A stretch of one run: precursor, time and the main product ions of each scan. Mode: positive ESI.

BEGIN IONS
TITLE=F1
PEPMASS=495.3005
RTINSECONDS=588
494.5693 44
495.2994 100
495.5547 12
END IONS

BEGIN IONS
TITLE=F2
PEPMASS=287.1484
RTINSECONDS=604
115.0549 10
118.9677 8
135.0441 48
143.0476 18
171.0445 29
201.0544 100
210.8820 13
228.8956 11
230.8898 8
233.8983 6
END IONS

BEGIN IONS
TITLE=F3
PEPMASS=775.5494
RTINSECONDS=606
117.0915 10
146.9824 15
175.1347 16
184.0740 100
445.2744 10
447.2985 13
505.3322 12
563.3777 12
621.4141 13
719.4713 12
END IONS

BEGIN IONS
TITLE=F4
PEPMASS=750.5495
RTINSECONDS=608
148.9975 1
184.0731 2
496.3294 1
750.5490 100
END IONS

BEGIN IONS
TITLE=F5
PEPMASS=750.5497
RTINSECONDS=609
148.9971 1
184.0724 1
750.5493 100
END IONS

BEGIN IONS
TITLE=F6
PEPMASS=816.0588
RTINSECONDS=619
184.0737 3
186.1240 3
389.2556 5
563.3798 4
621.4137 2
679.4648 2
687.6241 6
795.5408 2
814.5469 17
816.0612 100
END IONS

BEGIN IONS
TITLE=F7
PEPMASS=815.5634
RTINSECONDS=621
117.0933 2
186.1248 2
389.2637 2
447.2937 5
505.3336 3
621.4144 4
679.4606 3
737.4957 3
813.5125 2
815.5609 100
END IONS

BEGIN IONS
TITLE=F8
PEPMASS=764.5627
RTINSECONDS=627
184.0748 3
263.2353 2
291.2325 13
306.2820 2
347.2589 7
575.5067 1
577.5179 2
627.4967 23
628.5058 7
764.5635 100
END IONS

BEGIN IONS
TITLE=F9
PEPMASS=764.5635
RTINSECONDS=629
184.0757 9
291.2315 38
306.2768 6
347.2579 26
575.5109 7
576.5099 7
577.5174 11
627.4980 100
628.5001 33
764.5604 44
END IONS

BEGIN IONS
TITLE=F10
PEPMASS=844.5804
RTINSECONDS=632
117.0892 4
331.2274 3
389.2522 4
447.3083 3
563.3766 4
599.5040 3
600.5088 5
621.4214 5
737.5008 4
844.5807 100
END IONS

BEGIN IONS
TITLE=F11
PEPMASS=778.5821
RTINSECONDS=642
146.9838 1
184.0723 3
778.5806 100
END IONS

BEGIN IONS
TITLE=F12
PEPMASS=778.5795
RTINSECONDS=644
179.9827 2
184.0730 9
263.2379 2
305.2500 3
337.2831 2
361.2732 2
599.5065 5
641.5099 7
642.5121 2
778.5802 100
END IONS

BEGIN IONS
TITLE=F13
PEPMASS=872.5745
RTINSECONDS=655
87.0396 4
200.1220 5
417.2483 4
475.2852 5
533.3271 5
591.3723 5
599.4949 4
649.4139 3
870.5927 5
872.5746 100
END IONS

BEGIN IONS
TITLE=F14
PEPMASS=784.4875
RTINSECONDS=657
184.0746 16
305.2484 32
306.2517 8
325.2095 9
361.2764 15
439.2229 9
599.5027 8
641.5132 53
642.5182 25
784.4858 100
END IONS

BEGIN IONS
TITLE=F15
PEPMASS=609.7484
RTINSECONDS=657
282.3183 9
283.2621 4
310.3078 4
505.3401 5
609.7448 100
END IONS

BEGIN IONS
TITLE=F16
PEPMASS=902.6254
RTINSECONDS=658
117.0916 4
175.1326 4
215.1467 4
331.2044 3
447.2953 4
679.4641 7
737.5026 6
762.5100 7
795.5497 4
902.6202 100
END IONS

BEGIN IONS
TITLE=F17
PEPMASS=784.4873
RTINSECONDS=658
167.9779 9
184.0740 11
305.2483 19
325.2096 8
361.2764 11
439.2225 7
504.2495 6
641.5143 46
642.5125 23
784.4856 100
END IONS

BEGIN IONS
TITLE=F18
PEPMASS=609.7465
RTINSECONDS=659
282.2846 7
282.3190 8
447.2886 9
467.8210 7
563.3865 6
609.7479 100
END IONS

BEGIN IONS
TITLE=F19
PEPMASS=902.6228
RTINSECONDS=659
389.2535 5
447.2924 4
505.3345 4
563.3760 5
621.4113 4
679.4588 4
737.4987 4
762.4995 4
795.5439 4
902.6201 100
END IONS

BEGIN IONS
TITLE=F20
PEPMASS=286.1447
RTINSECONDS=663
115.0549 20
135.0439 28
143.0496 21
171.0456 26
201.0558 100
210.8842 16
228.8939 31
230.8874 19
233.8978 18
238.8778 15
END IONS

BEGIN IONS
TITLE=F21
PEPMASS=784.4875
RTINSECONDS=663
167.9795 6
185.9885 5
305.2469 7
325.2096 4
361.2729 7
439.2235 6
504.2469 7
641.5134 20
642.5202 9
784.4861 100
END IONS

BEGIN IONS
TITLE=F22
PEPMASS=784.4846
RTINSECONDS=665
184.0746 4
185.9906 5
305.2497 8
325.2138 6
439.2245 5
504.2506 8
505.2516 4
641.5137 17
642.5168 10
784.4866 100
END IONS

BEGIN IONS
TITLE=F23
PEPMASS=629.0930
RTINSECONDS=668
447.2956 6
563.3779 5
629.0967 100
END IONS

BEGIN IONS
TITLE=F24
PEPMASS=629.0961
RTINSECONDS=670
175.1348 2
351.2165 3
380.2493 3
389.2523 4
438.2852 2
447.2955 3
563.3784 3
585.5352 2
621.4218 2
629.0947 100
END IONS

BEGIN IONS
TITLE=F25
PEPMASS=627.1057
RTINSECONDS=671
371.2452 27
380.2441 27
389.2520 28
409.2659 23
447.2926 55
503.3143 23
505.3328 29
563.3816 26
624.0347 100
625.0217 24
END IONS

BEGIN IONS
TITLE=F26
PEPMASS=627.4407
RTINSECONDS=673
438.2936 40
438.7916 36
447.2932 49
467.3139 43
505.3341 36
542.0217 33
563.3876 33
621.4146 44
624.0350 100
624.3763 38
END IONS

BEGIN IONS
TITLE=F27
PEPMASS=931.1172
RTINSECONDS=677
164.0089 23
475.2940 6
599.5137 8
621.4869 19
622.4930 7
719.4631 19
720.4700 8
762.5045 58
763.5057 31
931.1216 100
END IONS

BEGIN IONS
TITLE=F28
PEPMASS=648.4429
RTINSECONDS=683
117.0921 3
337.1030 5
389.2487 5
409.2599 5
438.2903 4
447.2897 4
505.3367 6
646.5414 3
648.4405 100
END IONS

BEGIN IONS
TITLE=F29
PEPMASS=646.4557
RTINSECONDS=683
409.2752 63
505.3438 70
545.3682 64
621.4246 100
END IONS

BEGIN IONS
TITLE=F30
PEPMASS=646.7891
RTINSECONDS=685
117.0923 59
175.1319 64
233.1791 52
380.2448 59
389.2532 100
409.2703 62
438.2898 51
438.7913 58
505.3365 62
563.3710 55
END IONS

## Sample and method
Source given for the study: food metagenome
Acquired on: maXis
Preparation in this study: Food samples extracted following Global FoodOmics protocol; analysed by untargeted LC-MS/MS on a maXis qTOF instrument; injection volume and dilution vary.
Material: mushroom
Method: dilution 1x
Study: GFOP - subsets - Qemistree
Tags: food, global foodomics
